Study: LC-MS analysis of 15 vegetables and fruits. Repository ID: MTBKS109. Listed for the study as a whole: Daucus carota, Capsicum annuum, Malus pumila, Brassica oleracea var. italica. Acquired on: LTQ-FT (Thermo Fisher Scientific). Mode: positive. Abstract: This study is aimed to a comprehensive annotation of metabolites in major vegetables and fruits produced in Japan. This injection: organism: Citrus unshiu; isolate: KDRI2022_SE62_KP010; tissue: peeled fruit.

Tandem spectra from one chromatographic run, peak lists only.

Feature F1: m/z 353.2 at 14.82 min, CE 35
moderate, 5-30%: 148.0 | major, >30%: 160.0,191.1,310.1,322.1

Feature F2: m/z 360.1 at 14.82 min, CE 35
moderate, 5-30%: 214.0,235.1,271.1,290.1,301.1,307.8,325.1,329.0,333.2,351.7 | major, >30%: 315.2,325.9,343.2,344.0

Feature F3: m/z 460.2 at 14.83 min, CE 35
moderate, 5-30%: 145.1,279.5,280.2,288.9,313.3,324.6,325.2,359.2,407.2,441.5 | major, >30%: 297.8,309.3,442.2,443.4

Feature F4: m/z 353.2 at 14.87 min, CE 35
minor, <5%: 292.1,335.2 | moderate, 5-30%: 148.0 | major, >30%: 160.0,191.0,310.2,322.1

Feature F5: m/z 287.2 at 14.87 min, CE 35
major, >30%: 144.0

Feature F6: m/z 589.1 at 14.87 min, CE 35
minor, <5%: 246.0,373.0,545.0 | moderate, 5-30%: 277.0,307.0,319.1,336.9,366.8,391.0,396.9,544.1,571.0 | major, >30%: 409.0,426.9

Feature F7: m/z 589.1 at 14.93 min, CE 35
minor, <5%: 373.1,425.9,545.0 | moderate, 5-30%: 277.0,307.0,319.0,336.9,366.9,390.9,397.0,544.0,571.0 | major, >30%: 409.1,427.0

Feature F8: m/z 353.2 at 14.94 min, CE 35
minor, <5%: 335.1 | moderate, 5-30%: 147.9 | major, >30%: 160.0,191.0,310.2,322.2

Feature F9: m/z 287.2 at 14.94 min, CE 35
major, >30%: 144.0

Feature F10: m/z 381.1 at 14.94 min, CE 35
moderate, 5-30%: 226.0,242.0,254.0,276.0,291.3,309.5,322.2,346.2,355.9 | major, >30%: 200.9,202.0,218.9,220.0,364.1

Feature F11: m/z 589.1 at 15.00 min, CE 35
minor, <5%: 319.0,373.1,545.1 | moderate, 5-30%: 277.0,306.9,336.9,367.0,390.9,397.0,425.8,544.0,571.2 | major, >30%: 409.0,427.0

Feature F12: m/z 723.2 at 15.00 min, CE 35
moderate, 5-30%: 381.4,429.2 | major, >30%: 323.8,397.1,440.7,513.1,529.9,530.7,560.0,572.2,576.3,647.8,662.2,686.3

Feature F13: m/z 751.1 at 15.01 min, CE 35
minor, <5%: 631.1,732.4 | moderate, 5-30%: 277.0,306.9,336.8,396.1,408.9,439.1,528.9,570.9,661.3 | major, >30%: 397.0,559.0,589.1

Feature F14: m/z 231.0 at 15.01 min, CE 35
moderate, 5-30%: 139.9,141.1,142.9,166.0,171.0,182.3,183.1,185.0,194.1,202.0,203.0 | major, >30%: 195.0,212.0,213.1

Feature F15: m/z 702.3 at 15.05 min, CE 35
moderate, 5-30%: 275.2,305.0,360.4,469.1,506.0,539.1,568.0 | major, >30%: 492.6,510.0,522.1,551.4,603.0,683.4,684.1

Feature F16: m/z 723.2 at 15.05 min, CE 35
moderate, 5-30%: 365.3,396.7,401.0,469.0,705.4 | major, >30%: 395.0,498.3,551.6,662.2,676.6,706.3

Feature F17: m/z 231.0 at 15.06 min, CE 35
moderate, 5-30%: 137.9,140.0,141.0,143.1,166.2,171.0,183.0,185.0,188.0,194.4,203.0 | major, >30%: 195.1,212.1,213.1

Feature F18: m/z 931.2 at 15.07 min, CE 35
major, >30%: 589.0,666.4,739.3,784.9

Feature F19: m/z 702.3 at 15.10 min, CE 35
moderate, 5-30%: 207.2,512.0,555.5,579.5 | major, >30%: 336.2,376.8,392.0,441.5,449.9,456.0,477.1,479.9,509.7,540.1

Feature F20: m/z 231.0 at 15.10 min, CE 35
moderate, 5-30%: 137.8,141.0,141.9,143.0,171.1,175.0,184.1,188.9,195.1,200.7 | major, >30%: 202.1,203.0,212.2,213.0

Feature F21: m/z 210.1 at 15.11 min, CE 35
moderate, 5-30%: 175.0 | major, >30%: 192.8

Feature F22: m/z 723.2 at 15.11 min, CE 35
moderate, 5-30%: 235.0,296.9,330.9,543.2,590.4,704.4 | major, >30%: 351.0,379.3,381.0,397.4,529.0,531.0,558.4,561.0

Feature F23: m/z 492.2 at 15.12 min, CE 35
minor, <5%: 204.0,242.4,390.2,402.1,456.2,473.2 | moderate, 5-30%: 296.4,331.2,345.1,360.3,393.2,448.6,474.3 | major, >30%: 149.9

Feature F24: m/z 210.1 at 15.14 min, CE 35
moderate, 5-30%: 174.8 | major, >30%: 192.8

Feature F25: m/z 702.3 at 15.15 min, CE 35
moderate, 5-30%: 360.0,450.2,509.2,587.4 | major, >30%: 221.3,469.3,480.2,510.1,530.9,539.7,541.3,590.0,684.3,685.2

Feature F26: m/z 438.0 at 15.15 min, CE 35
minor, <5%: 305.0,376.9 | moderate, 5-30%: 333.0,394.0,395.0,403.0 | major, >30%: 420.9

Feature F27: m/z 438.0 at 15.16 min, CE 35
minor, <5%: 419.0,420.1 | major, >30%: 394.0

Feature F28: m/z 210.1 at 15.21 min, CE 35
moderate, 5-30%: 174.9 | major, >30%: 192.8

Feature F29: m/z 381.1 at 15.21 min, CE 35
moderate, 5-30%: 178.9,202.2,242.1,254.1,261.2,284.6,291.0,305.3,321.1,327.1,362.4,363.2 | major, >30%: 200.9,218.9

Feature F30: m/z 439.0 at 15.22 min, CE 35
minor, <5%: 305.0,315.0,377.0 | moderate, 5-30%: 333.1,395.1,403.1 | major, >30%: 394.1,420.9
